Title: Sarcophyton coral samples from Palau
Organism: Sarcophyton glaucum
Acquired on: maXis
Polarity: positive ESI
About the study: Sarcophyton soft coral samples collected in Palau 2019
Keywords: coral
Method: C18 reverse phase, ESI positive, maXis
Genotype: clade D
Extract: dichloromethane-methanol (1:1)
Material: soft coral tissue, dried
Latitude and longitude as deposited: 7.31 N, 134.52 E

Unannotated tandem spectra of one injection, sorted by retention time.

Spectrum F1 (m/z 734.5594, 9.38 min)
81.0381 / 250, 131.0575 / 226, 135.0902 / 287, 145.0774 / 251, 161.1096 / 245, 184.0517 / 999, 257.2115 / 967, 258.2169 / 269, 274.2370 / 550, 280.2509 / 837, 376.3116 / 382, 394.3292 / 338, 426.3276 / 362, 428.3682 / 399, 536.4802 / 227, 554.4903 / 324, 561.3370 / 345, 673.4694 / 243, 717.5120 / 284, 731.5513 / 502, 732.5575 / 359, 732.6187 / 355

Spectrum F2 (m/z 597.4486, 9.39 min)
313.1873 / 44, 339.1843 / 35, 341.1993 / 177, 342.2019 / 40, 595.4527 / 885, 597.4485 / 999

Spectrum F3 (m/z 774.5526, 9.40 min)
121.0748 / 6, 157.0212 / 8, 159.0930 / 8, 184.0518 / 155, 185.0539 / 15, 199.1271 / 6, 341.1996 / 6, 346.2631 / 11, 428.3611 / 7, 518.4887 / 6, 575.4309 / 7, 605.3990 / 7, 612.4951 / 20, 613.5002 / 10, 714.5082 / 7, 721.4889 / 12, 756.5330 / 6, 770.5500 / 12, 771.5571 / 58, 772.5073 / 25, 772.5505 / 32, 774.5527 / 999

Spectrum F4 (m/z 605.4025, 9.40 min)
109.0715 / 40, 133.0382 / 36, 133.0751 / 43, 145.0777 / 35, 159.0922 / 45, 173.1111 / 44, 175.0900 / 32, 207.0454 / 94, 225.0582 / 365, 321.1721 / 35, 378.1843 / 36, 433.2530 / 56, 479.3065 / 46, 490.3110 / 157, 491.3170 / 86, 493.2748 / 115, 545.3768 / 159, 546.3860 / 66, 559.4122 / 40, 602.4391 / 741, 603.4424 / 415, 605.4016 / 999

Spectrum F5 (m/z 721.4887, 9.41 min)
91.0086 / 6, 104.0763 / 17, 184.0527 / 9, 211.1877 / 8, 212.1891 / 5, 243.0638 / 7, 285.2276 / 19, 286.2339 / 9, 309.2347 / 5, 325.2014 / 7, 447.2935 / 10, 469.2733 / 165, 470.2751 / 38, 471.2787 / 14, 493.2722 / 61, 494.2787 / 15, 497.3052 / 5, 718.4958 / 12, 718.5646 / 6, 719.4909 / 15, 721.4883 / 999

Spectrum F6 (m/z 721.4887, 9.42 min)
104.0775 / 25, 132.0763 / 16, 135.0892 / 11, 184.0508 / 29, 211.1884 / 16, 243.0667 / 11, 285.2316 / 19, 325.2029 / 15, 330.2695 / 21, 371.2460 / 13, 441.1230 / 15, 465.2419 / 11, 469.2729 / 191, 470.2783 / 40, 471.2819 / 14, 493.2741 / 75, 494.2780 / 29, 498.3079 / 10, 579.4369 / 16, 718.5005 / 30, 719.5010 / 40, 721.4890 / 999

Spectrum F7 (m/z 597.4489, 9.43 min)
313.1896 / 38, 339.1830 / 140, 341.1999 / 150, 342.2044 / 43, 343.2110 / 40, 481.3246 / 74, 594.4225 / 44, 595.4456 / 999, 597.4478 / 894

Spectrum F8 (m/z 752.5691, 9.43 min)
81.0359 / 239, 95.0546 / 187, 109.0726 / 179, 145.0748 / 183, 179.1589 / 190, 257.2111 / 706, 274.2396 / 608, 275.2234 / 309, 280.2509 / 991, 281.2539 / 172, 292.2532 / 172, 359.2479 / 272, 376.3129 / 293, 392.2837 / 176, 536.4791 / 262, 554.4923 / 719, 555.4958 / 266, 572.5011 / 288, 687.4858 / 166, 748.5096 / 194, 749.5123 / 999, 750.5187 / 455

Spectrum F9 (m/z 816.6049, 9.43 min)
104.0771 / 331, 132.0764 / 150, 178.0857 / 47, 184.0534 / 322, 274.2381 / 30, 275.2271 / 32, 476.1754 / 33, 497.3947 / 134, 498.3930 / 45, 499.3347 / 32, 508.2050 / 108, 509.2095 / 30, 584.5385 / 29, 629.5434 / 34, 747.5112 / 72, 748.5071 / 59, 798.5919 / 297, 799.5977 / 170, 800.6057 / 82, 813.5164 / 45, 814.5888 / 502, 816.6016 / 999

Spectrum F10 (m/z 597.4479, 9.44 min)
107.0561 / 21, 133.0756 / 19, 313.1847 / 21, 339.1834 / 145, 340.1856 / 43, 341.1989 / 104, 342.2043 / 26, 343.2148 / 36, 481.3224 / 21, 594.4200 / 45, 595.4369 / 462, 597.4479 / 999

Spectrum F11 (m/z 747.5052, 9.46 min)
95.0546 / 7, 131.0609 / 11, 184.0521 / 61, 201.1495 / 8, 257.2111 / 9, 267.1949 / 7, 280.2481 / 14, 311.2436 / 14, 359.2470 / 27, 428.3654 / 25, 469.2771 / 10, 493.2739 / 65, 494.2783 / 15, 495.2911 / 133, 496.2939 / 42, 554.4996 / 6, 577.4227 / 8, 605.4171 / 15, 687.4872 / 9, 744.5559 / 13, 745.5028 / 24, 747.5048 / 999

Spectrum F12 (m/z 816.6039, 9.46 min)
104.0766 / 366, 105.0795 / 23, 124.9721 / 20, 132.0758 / 195, 133.0786 / 25, 178.0862 / 49, 184.0520 / 622, 185.0564 / 26, 472.3616 / 25, 629.5509 / 42, 747.5051 / 199, 748.5059 / 65, 749.5083 / 19, 798.5965 / 270, 799.5944 / 154, 800.6062 / 97, 801.5988 / 34, 813.5497 / 38, 814.5873 / 432, 816.6019 / 999

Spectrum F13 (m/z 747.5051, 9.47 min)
184.0530 / 25, 237.2060 / 8, 243.0679 / 6, 309.2306 / 7, 311.2474 / 19, 312.2501 / 6, 428.3656 / 11, 469.2783 / 6, 493.2740 / 73, 494.2765 / 19, 495.2899 / 164, 496.2952 / 47, 497.2968 / 15, 605.4162 / 7, 745.4985 / 10, 745.5539 / 6, 747.5039 / 999

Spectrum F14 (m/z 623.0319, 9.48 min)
269.9245 / 37, 289.9298 / 35, 331.9431 / 93, 351.9509 / 64, 393.9634 / 181, 413.9701 / 111, 415.9666 / 111, 455.9817 / 147, 457.9805 / 53, 475.9894 / 159, 477.9856 / 293, 478.9837 / 39, 540.0038 / 771, 541.0074 / 87, 558.0149 / 248, 623.0319 / 999

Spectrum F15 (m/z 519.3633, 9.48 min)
237.1308 / 32, 280.2486 / 10, 295.1029 / 21, 407.2335 / 231, 408.2380 / 49, 517.3832 / 331, 519.3629 / 999

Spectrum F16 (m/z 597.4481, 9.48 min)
107.0548 / 17, 119.0582 / 23, 133.0765 / 17, 135.0907 / 20, 147.0929 / 22, 157.0771 / 17, 159.0935 / 18, 177.0693 / 15, 308.1957 / 17, 339.1834 / 102, 340.1862 / 18, 341.1992 / 276, 342.2024 / 57, 343.2115 / 46, 344.2191 / 25, 381.2367 / 26, 467.3066 / 46, 468.3095 / 16, 594.4216 / 56, 594.5530 / 15, 595.4353 / 465, 597.4476 / 999

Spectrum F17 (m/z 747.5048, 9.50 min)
184.0517 / 18, 237.2068 / 5, 243.0695 / 7, 309.2312 / 7, 311.2464 / 22, 312.2501 / 5, 428.3675 / 9, 471.2923 / 5, 473.3046 / 5, 493.2740 / 76, 494.2787 / 22, 495.2894 / 164, 496.2926 / 50, 497.2977 / 7, 745.4943 / 10, 747.5045 / 999

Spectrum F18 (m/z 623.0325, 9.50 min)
289.9302 / 36, 290.9166 / 36, 331.9444 / 91, 351.9513 / 49, 393.9634 / 185, 413.9712 / 107, 415.9653 / 99, 455.9831 / 175, 457.9789 / 48, 475.9904 / 176, 477.9849 / 308, 478.9831 / 44, 540.0040 / 833, 541.0079 / 93, 558.0143 / 250, 623.0320 / 999

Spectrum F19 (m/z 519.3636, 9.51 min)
237.1297 / 84, 407.2328 / 76, 408.2384 / 31, 517.3834 / 999, 519.3636 / 412

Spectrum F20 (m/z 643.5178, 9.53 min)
95.0550 / 41, 256.2477 / 38, 262.2385 / 679, 263.2420 / 140, 280.2505 / 272, 281.2548 / 60, 285.1690 / 61, 334.3003 / 52, 341.1989 / 89, 357.1962 / 42, 379.2373 / 41, 385.1921 / 59, 500.4789 / 964, 501.4818 / 386, 502.4889 / 77, 518.4907 / 999, 519.4942 / 402, 520.4999 / 88, 625.5054 / 50, 640.4438 / 187, 640.9456 / 91, 641.4428 / 396

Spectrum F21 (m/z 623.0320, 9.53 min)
289.9306 / 52, 331.9440 / 83, 351.9515 / 67, 393.9645 / 166, 395.9608 / 34, 413.9710 / 120, 415.9667 / 91, 455.9835 / 163, 457.9802 / 49, 475.9901 / 170, 477.9850 / 290, 478.9850 / 41, 540.0046 / 831, 541.0096 / 90, 558.0153 / 244, 623.0323 / 999

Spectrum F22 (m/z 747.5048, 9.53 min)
109.0737 / 5, 147.0917 / 5, 184.0514 / 32, 239.2202 / 7, 311.2451 / 6, 313.2614 / 18, 325.2081 / 7, 359.2536 / 6, 428.3671 / 19, 429.3734 / 6, 491.2566 / 41, 492.2614 / 10, 493.2739 / 24, 494.2797 / 6, 495.2919 / 38, 496.2912 / 11, 497.3050 / 92, 498.3089 / 27, 499.3074 / 7, 709.3853 / 5, 745.5021 / 17, 747.5048 / 999

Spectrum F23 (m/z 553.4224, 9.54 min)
79.0198 / 45, 107.0553 / 167, 119.0566 / 55, 121.0723 / 43, 133.0758 / 61, 135.0909 / 37, 145.0754 / 43, 147.0920 / 43, 157.0769 / 39, 159.0943 / 72, 163.0888 / 52, 171.0948 / 42, 173.1103 / 47, 211.1297 / 59, 267.1964 / 80, 285.2140 / 49, 307.1941 / 36, 325.2027 / 999, 326.2067 / 214, 550.6253 / 128, 551.6330 / 60, 553.4208 / 610

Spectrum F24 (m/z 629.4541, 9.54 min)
107.0558 / 150, 121.0729 / 47, 133.0749 / 58, 145.0765 / 70, 147.0917 / 37, 159.0945 / 63, 161.1095 / 34, 173.1098 / 46, 267.1950 / 71, 325.2029 / 999, 326.2064 / 251, 327.2177 / 159, 328.2213 / 31, 341.1978 / 110, 342.2010 / 32, 626.4335 / 37, 626.5332 / 145, 627.4415 / 278, 627.5302 / 62, 629.4557 / 521

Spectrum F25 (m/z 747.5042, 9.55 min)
184.0522 / 12, 239.2200 / 8, 243.0672 / 8, 313.2617 / 26, 314.2655 / 6, 428.3637 / 8, 475.3249 / 6, 491.2575 / 64, 492.2609 / 20, 493.2679 / 12, 495.2885 / 17, 496.2928 / 6, 497.3051 / 158, 498.3098 / 39, 499.3104 / 8, 747.5043 / 999

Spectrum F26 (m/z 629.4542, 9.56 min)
107.0556 / 135, 119.0577 / 31, 121.0740 / 41, 133.0740 / 63, 145.0762 / 37, 147.0920 / 46, 159.0932 / 67, 171.0951 / 35, 173.1107 / 49, 183.0953 / 33, 267.1964 / 58, 285.2070 / 33, 325.2030 / 999, 326.2070 / 214, 327.2176 / 155, 328.2244 / 36, 341.1987 / 73, 626.5311 / 121, 627.4479 / 196, 627.5309 / 57, 629.4532 / 582

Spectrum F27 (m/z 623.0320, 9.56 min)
289.9306 / 44, 329.9476 / 35, 331.9435 / 85, 351.9510 / 72, 353.9455 / 40, 373.9540 / 34, 393.9636 / 177, 395.9602 / 42, 413.9709 / 106, 415.9664 / 109, 455.9821 / 137, 457.9796 / 54, 475.9897 / 180, 477.9854 / 308, 478.9821 / 40, 540.0048 / 825, 541.0068 / 90, 558.0165 / 261, 623.0317 / 999

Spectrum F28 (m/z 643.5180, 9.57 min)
119.0577 / 32, 245.2117 / 39, 256.2473 / 32, 262.2389 / 615, 263.2419 / 142, 280.2497 / 227, 281.2547 / 43, 339.1833 / 43, 341.2013 / 53, 355.1786 / 61, 500.4798 / 972, 501.4834 / 351, 502.4920 / 106, 518.4906 / 999, 519.4950 / 324, 520.4995 / 79, 580.4404 / 32, 581.4551 / 31, 625.5040 / 56, 640.4473 / 140, 640.9498 / 45, 641.4691 / 209

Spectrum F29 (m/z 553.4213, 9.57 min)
95.0537 / 85, 105.0409 / 77, 107.0551 / 166, 109.0724 / 171, 133.0750 / 104, 135.0898 / 97, 143.0595 / 136, 147.0899 / 85, 151.0876 / 74, 157.0782 / 112, 161.1092 / 111, 177.1048 / 76, 185.1123 / 79, 197.1113 / 125, 267.1947 / 109, 296.3218 / 120, 325.2028 / 923, 326.2089 / 103, 550.6268 / 999, 551.4076 / 260, 551.6321 / 303, 553.4214 / 693

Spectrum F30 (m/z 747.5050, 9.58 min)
127.0113 / 6, 239.2214 / 8, 243.0684 / 6, 307.2158 / 7, 313.2629 / 24, 314.2663 / 7, 428.3675 / 5, 475.3227 / 8, 491.2580 / 78, 492.2631 / 20, 493.2658 / 6, 497.3057 / 181, 498.3096 / 54, 499.3119 / 10, 747.5044 / 999

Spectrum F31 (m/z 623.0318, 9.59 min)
287.9361 / 37, 289.9313 / 41, 331.9433 / 83, 351.9507 / 85, 393.9634 / 198, 413.9704 / 126, 415.9668 / 120, 455.9836 / 173, 457.9777 / 58, 475.9893 / 201, 477.9847 / 341, 540.0035 / 884, 541.0073 / 109, 558.0148 / 300, 559.0186 / 38, 623.0325 / 999

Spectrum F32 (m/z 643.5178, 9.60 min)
95.0539 / 47, 256.2476 / 45, 262.2383 / 619, 263.2415 / 115, 264.2543 / 56, 280.2504 / 254, 281.2531 / 46, 339.1840 / 84, 341.1995 / 48, 355.1779 / 76, 356.1866 / 44, 500.4798 / 942, 501.4839 / 345, 502.4910 / 99, 518.4906 / 999, 519.4957 / 371, 520.5005 / 147, 580.4405 / 56, 609.4159 / 39, 640.4584 / 59, 641.4274 / 181, 641.4695 / 158

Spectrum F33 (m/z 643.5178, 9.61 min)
95.0537 / 47, 119.0571 / 56, 262.2388 / 665, 263.2422 / 135, 264.2529 / 66, 280.2499 / 278, 281.2538 / 49, 334.2995 / 59, 339.1812 / 88, 341.2000 / 42, 355.1790 / 73, 356.1870 / 54, 385.2279 / 43, 500.4797 / 999, 501.4832 / 381, 502.4902 / 117, 518.4904 / 891, 519.4943 / 363, 520.5034 / 117, 640.4598 / 73, 641.4318 / 144, 641.4748 / 186

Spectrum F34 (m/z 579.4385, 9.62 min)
93.0370 / 44, 107.0553 / 170, 119.0577 / 48, 121.0737 / 42, 131.0585 / 38, 133.0756 / 53, 135.0910 / 42, 145.0748 / 71, 147.0934 / 56, 157.0770 / 39, 159.0930 / 82, 171.0943 / 48, 173.1096 / 61, 185.1105 / 44, 211.1313 / 45, 267.1952 / 69, 285.2063 / 41, 293.1989 / 53, 325.2032 / 999, 326.2060 / 176, 577.4250 / 147, 579.4355 / 745

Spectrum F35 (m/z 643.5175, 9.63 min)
95.0543 / 45, 262.2383 / 702, 263.2411 / 141, 264.2545 / 174, 280.2502 / 280, 281.2538 / 71, 334.2990 / 56, 339.1841 / 58, 341.1990 / 67, 356.1864 / 57, 385.2280 / 95, 500.4794 / 999, 501.4831 / 406, 502.4926 / 245, 503.4981 / 49, 518.4915 / 972, 519.4940 / 367, 520.5028 / 250, 581.4563 / 62, 625.5071 / 49, 640.4585 / 82, 641.4728 / 312

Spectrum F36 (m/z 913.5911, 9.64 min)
311.2478 / 10, 313.2628 / 15, 314.2666 / 9, 445.2876 / 11, 446.2890 / 8, 517.2759 / 16, 599.4655 / 11, 657.3461 / 22, 658.3546 / 8, 659.3635 / 59, 660.3676 / 15, 683.5247 / 101, 684.5272 / 104, 685.5311 / 38, 747.5050 / 11, 751.5294 / 13, 909.5413 / 9, 910.5464 / 24, 910.7082 / 12, 911.5526 / 17, 911.7225 / 9, 913.5912 / 999

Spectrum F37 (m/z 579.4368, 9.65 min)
105.0399 / 41, 107.0557 / 117, 119.0571 / 44, 121.0718 / 41, 133.0751 / 42, 135.0914 / 41, 145.0769 / 30, 149.1082 / 30, 159.0934 / 55, 169.0805 / 34, 173.1111 / 74, 185.1128 / 37, 211.1323 / 48, 285.2065 / 37, 293.1974 / 140, 313.2627 / 33, 323.1858 / 67, 325.2041 / 673, 326.2053 / 123, 576.4436 / 67, 577.4252 / 228, 579.4366 / 999

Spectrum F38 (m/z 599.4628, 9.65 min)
131.0577 / 17, 133.0742 / 22, 135.0902 / 20, 145.0766 / 18, 159.0926 / 19, 175.1249 / 17, 267.1941 / 22, 313.2026 / 20, 339.1841 / 17, 341.1979 / 156, 342.2033 / 27, 343.2133 / 100, 344.2185 / 51, 345.2300 / 16, 445.1535 / 17, 581.4483 / 19, 596.4350 / 135, 597.4454 / 508, 599.4639 / 999

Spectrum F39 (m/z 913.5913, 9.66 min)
104.0774 / 17, 184.0526 / 28, 353.2547 / 27, 371.2484 / 30, 445.2855 / 39, 446.2886 / 18, 517.2764 / 28, 657.3474 / 36, 659.3632 / 80, 660.3677 / 21, 683.5231 / 236, 684.5256 / 230, 685.5278 / 65, 747.5026 / 14, 909.5532 / 19, 910.5473 / 57, 910.6511 / 15, 910.7255 / 24, 911.5466 / 30, 911.6220 / 20, 911.7203 / 18, 913.5915 / 999

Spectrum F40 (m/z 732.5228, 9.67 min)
184.0527 / 249, 311.2519 / 84, 313.2621 / 117, 339.1866 / 58, 352.2525 / 504, 353.2550 / 104, 354.2701 / 73, 383.3583 / 86, 403.2370 / 63, 428.3699 / 189, 474.2593 / 82, 476.2763 / 377, 477.2791 / 147, 549.4819 / 59, 597.4464 / 78, 608.5010 / 460, 609.5065 / 195, 657.4768 / 59, 729.5151 / 100, 730.5200 / 222, 730.6063 / 111, 732.5249 / 999

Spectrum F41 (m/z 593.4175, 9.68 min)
95.0543 / 26, 107.0548 / 46, 109.0697 / 28, 121.0746 / 43, 133.0749 / 62, 149.1088 / 29, 157.0770 / 28, 161.1087 / 29, 171.0931 / 37, 173.1120 / 32, 185.1125 / 33, 313.2608 / 38, 314.2664 / 44, 337.1690 / 106, 339.1819 / 118, 340.1906 / 50, 341.1978 / 132, 590.4406 / 38, 590.5065 / 26, 591.4268 / 82, 591.4838 / 34, 593.4181 / 999

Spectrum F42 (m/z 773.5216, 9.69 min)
184.0518 / 51, 223.0462 / 8, 299.0534 / 11, 313.2621 / 32, 314.2667 / 9, 355.0632 / 17, 356.0599 / 8, 359.0237 / 10, 475.3246 / 9, 493.2739 / 9, 496.2079 / 11, 497.3051 / 150, 498.3114 / 45, 499.3130 / 7, 517.2737 / 60, 518.2771 / 17, 519.2819 / 7, 521.3100 / 15, 603.4597 / 8, 770.5564 / 17, 771.5601 / 23, 773.5209 / 999

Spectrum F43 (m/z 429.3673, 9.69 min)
95.0529 / 32, 137.0701 / 50, 149.0715 / 133, 163.0889 / 179, 165.0679 / 999, 166.0707 / 98, 173.0743 / 36, 175.0894 / 86, 177.0705 / 185, 178.0727 / 34, 179.0832 / 33, 191.0856 / 160, 205.1031 / 146, 219.1229 / 113, 233.1360 / 32, 261.1689 / 32, 275.1884 / 37, 427.2034 / 38, 427.2977 / 39, 429.3669 / 156

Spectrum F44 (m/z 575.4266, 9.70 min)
295.1763 / 93, 325.2034 / 33, 573.3903 / 999, 575.4258 / 887

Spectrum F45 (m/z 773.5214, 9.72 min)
184.0525 / 37, 223.0441 / 8, 225.0251 / 6, 239.2215 / 8, 284.9987 / 7, 299.0498 / 15, 313.2624 / 23, 355.0594 / 33, 356.0615 / 8, 359.0193 / 14, 371.0933 / 7, 429.0834 / 6, 475.3208 / 6, 497.3052 / 200, 498.3067 / 47, 499.3024 / 9, 517.2753 / 68, 518.2766 / 23, 770.5655 / 7, 771.5510 / 9, 773.5206 / 999

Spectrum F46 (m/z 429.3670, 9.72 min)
95.0547 / 57, 137.0700 / 39, 149.0714 / 136, 159.0946 / 49, 163.0898 / 170, 165.0681 / 999, 166.0719 / 121, 175.0901 / 63, 177.0700 / 154, 191.0860 / 167, 203.1264 / 34, 204.0932 / 43, 205.1031 / 162, 219.1198 / 76, 233.1364 / 39, 367.1770 / 34, 401.3370 / 35, 427.1968 / 34, 429.3672 / 136

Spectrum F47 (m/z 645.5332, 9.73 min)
121.0733 / 66, 256.2471 / 58, 262.2389 / 537, 263.2425 / 101, 264.2542 / 826, 265.2579 / 173, 280.2504 / 401, 281.2542 / 72, 341.1998 / 58, 356.1882 / 108, 500.4796 / 632, 501.4831 / 248, 502.4950 / 934, 503.4991 / 361, 504.5040 / 62, 518.4907 / 625, 519.4931 / 263, 520.5061 / 999, 521.5095 / 409, 522.5132 / 69, 642.4833 / 82, 643.4903 / 302

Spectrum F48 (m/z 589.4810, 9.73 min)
95.0544 / 212, 119.0565 / 317, 121.0729 / 242, 133.0753 / 349, 135.0900 / 256, 145.0779 / 241, 147.0928 / 226, 161.1092 / 410, 171.0934 / 207, 173.1112 / 210, 175.1259 / 203, 185.1129 / 264, 241.1786 / 313, 259.1878 / 327, 313.2615 / 999, 314.2667 / 194, 325.2026 / 443, 337.1683 / 526, 586.4459 / 203, 587.2308 / 274, 587.4546 / 463, 587.5499 / 490

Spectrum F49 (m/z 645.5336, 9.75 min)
95.0542 / 60, 97.0700 / 65, 262.2385 / 358, 263.2411 / 69, 264.2544 / 835, 265.2568 / 161, 280.2501 / 430, 281.2544 / 97, 349.2638 / 103, 500.4797 / 537, 501.4809 / 186, 502.4938 / 999, 503.4985 / 405, 504.5013 / 80, 518.4899 / 516, 519.4909 / 166, 520.5060 / 966, 521.5094 / 424, 522.5127 / 101, 627.5251 / 53, 642.4780 / 60, 643.4965 / 213

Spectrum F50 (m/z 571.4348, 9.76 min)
95.0546 / 231, 107.0564 / 155, 119.0576 / 144, 121.0747 / 153, 125.0696 / 241, 133.0753 / 150, 143.0601 / 151, 145.0753 / 193, 147.0923 / 228, 149.0714 / 261, 157.0768 / 182, 159.0946 / 225, 161.0734 / 162, 161.1089 / 185, 173.1092 / 210, 189.1064 / 140, 285.2253 / 151, 313.2632 / 271, 317.1994 / 347, 568.4109 / 134, 569.4134 / 435, 571.4327 / 999

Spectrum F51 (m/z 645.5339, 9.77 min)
97.0693 / 55, 126.0044 / 61, 256.2494 / 73, 262.2388 / 246, 263.2430 / 60, 264.2543 / 818, 265.2588 / 155, 280.2502 / 360, 281.2531 / 90, 349.2646 / 47, 500.4807 / 369, 501.4828 / 183, 502.4952 / 963, 503.4993 / 369, 504.5027 / 73, 518.4901 / 384, 519.4934 / 136, 520.5058 / 999, 521.5080 / 390, 522.5114 / 90, 642.4796 / 109, 643.4928 / 211

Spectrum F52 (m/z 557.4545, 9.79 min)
95.0549 / 300, 107.0565 / 371, 133.0752 / 286, 143.0596 / 319, 145.0751 / 476, 147.0936 / 505, 157.0778 / 430, 159.0936 / 839, 171.0946 / 562, 173.1114 / 402, 183.0960 / 276, 197.1133 / 555, 211.1288 / 289, 223.1335 / 490, 225.1461 / 806, 243.1607 / 363, 283.1907 / 414, 301.1995 / 322, 554.4281 / 347, 555.3952 / 556, 555.4316 / 999, 557.4487 / 850

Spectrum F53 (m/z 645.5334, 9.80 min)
95.0543 / 40, 121.0737 / 44, 126.0045 / 40, 262.2385 / 198, 264.2540 / 818, 265.2585 / 186, 280.2503 / 393, 281.2534 / 89, 387.2425 / 42, 500.4795 / 330, 501.4820 / 128, 502.4945 / 905, 503.4989 / 411, 504.5026 / 65, 518.4901 / 360, 519.4937 / 127, 520.5059 / 999, 521.5101 / 358, 522.5123 / 67, 627.5231 / 42, 642.4778 / 93, 643.4904 / 229

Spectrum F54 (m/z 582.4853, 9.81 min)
107.0561 / 216, 133.0752 / 300, 145.0767 / 387, 147.0924 / 322, 159.0937 / 459, 161.1088 / 246, 171.0947 / 293, 173.1102 / 327, 183.0954 / 253, 185.1124 / 226, 197.1128 / 349, 199.1291 / 220, 211.1292 / 450, 267.1966 / 999, 268.1996 / 266, 284.2247 / 502, 285.2104 / 395, 325.2036 / 706, 326.2378 / 262, 579.4391 / 349, 580.4433 / 286, 582.4846 / 373

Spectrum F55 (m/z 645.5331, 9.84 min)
262.2387 / 103, 264.2542 / 705, 265.2568 / 175, 280.2503 / 299, 281.2518 / 68, 286.1301 / 69, 339.1840 / 63, 343.2144 / 61, 378.2180 / 88, 387.2435 / 66, 500.4805 / 232, 501.4843 / 75, 502.4945 / 891, 503.4986 / 310, 518.4909 / 248, 519.4935 / 122, 520.5062 / 999, 521.5087 / 386, 522.5103 / 67, 627.5223 / 59, 642.4778 / 120, 643.4849 / 320

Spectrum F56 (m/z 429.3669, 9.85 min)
137.0703 / 56, 149.0717 / 123, 163.0884 / 171, 165.0684 / 999, 166.0717 / 100, 167.0480 / 45, 175.0907 / 62, 177.0697 / 158, 177.1064 / 34, 187.0901 / 35, 191.0864 / 175, 201.1077 / 36, 205.1034 / 155, 219.1199 / 90, 233.1383 / 47, 429.3670 / 120

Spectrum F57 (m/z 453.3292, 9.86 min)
187.0162 / 999, 188.0197 / 106, 205.0274 / 32, 453.3302 / 101

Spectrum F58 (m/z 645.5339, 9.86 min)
126.0038 / 44, 135.0907 / 43, 256.2482 / 54, 262.2389 / 151, 263.2418 / 39, 264.2540 / 685, 265.2577 / 163, 280.2505 / 333, 281.2537 / 92, 286.1318 / 37, 500.4796 / 226, 501.4805 / 59, 502.4951 / 979, 503.4978 / 350, 504.5017 / 68, 518.4899 / 233, 519.4941 / 77, 520.5055 / 999, 521.5096 / 384, 522.5133 / 68, 642.4766 / 72, 643.4872 / 145

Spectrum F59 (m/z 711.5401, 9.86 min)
109.0719 / 19, 168.0468 / 67, 184.0534 / 120, 235.0808 / 32, 279.0733 / 20, 332.2844 / 93, 336.3120 / 20, 358.2995 / 52, 359.3083 / 20, 389.2908 / 19, 393.2854 / 35, 482.3211 / 50, 495.2575 / 22, 586.5166 / 103, 587.5240 / 35, 635.4858 / 34, 649.4914 / 38, 650.4838 / 22, 708.5089 / 50, 709.1658 / 19, 709.5132 / 106, 711.5388 / 999

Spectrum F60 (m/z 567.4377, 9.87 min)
95.0540 / 311, 107.0544 / 251, 109.0719 / 238, 145.0753 / 302, 159.0934 / 255, 163.0889 / 257, 175.0882 / 491, 203.0874 / 291, 219.0834 / 311, 229.1062 / 246, 282.2628 / 323, 295.1549 / 402, 309.2284 / 368, 310.3018 / 343, 311.1879 / 312, 313.1644 / 386, 313.2618 / 911, 325.2017 / 514, 564.6034 / 420, 565.4178 / 776, 565.6127 / 285, 567.4349 / 999

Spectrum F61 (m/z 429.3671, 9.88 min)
109.0711 / 37, 137.0703 / 50, 149.0704 / 111, 163.0883 / 171, 165.0682 / 999, 166.0722 / 132, 175.0899 / 65, 177.0692 / 177, 177.1047 / 45, 191.0870 / 159, 201.1075 / 36, 205.1033 / 153, 219.1195 / 90, 233.1369 / 55, 247.1535 / 35, 429.3679 / 119

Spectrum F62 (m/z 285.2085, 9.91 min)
95.0548 / 482, 105.0401 / 870, 107.0558 / 460, 119.0569 / 822, 121.0734 / 391, 129.0430 / 365, 131.0588 / 691, 133.0747 / 927, 145.0756 / 942, 147.0926 / 961, 157.0768 / 513, 159.0936 / 999, 169.0792 / 527, 171.0947 / 507, 173.1095 / 382, 183.0957 / 456, 185.1119 / 544, 197.1115 / 624, 211.1297 / 547, 227.1617 / 376, 267.1959 / 526, 285.2089 / 482

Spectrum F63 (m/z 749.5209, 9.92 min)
107.0571 / 8, 159.0925 / 8, 184.0536 / 21, 307.1914 / 9, 309.2293 / 9, 313.2614 / 16, 325.2040 / 153, 326.2061 / 34, 493.2744 / 67, 494.2758 / 17, 495.2791 / 8, 497.3041 / 168, 498.3077 / 40, 499.3127 / 8, 581.4539 / 140, 582.4579 / 65, 583.4646 / 15, 688.5197 / 30, 689.5151 / 12, 746.5501 / 23, 747.5466 / 23, 749.5210 / 999
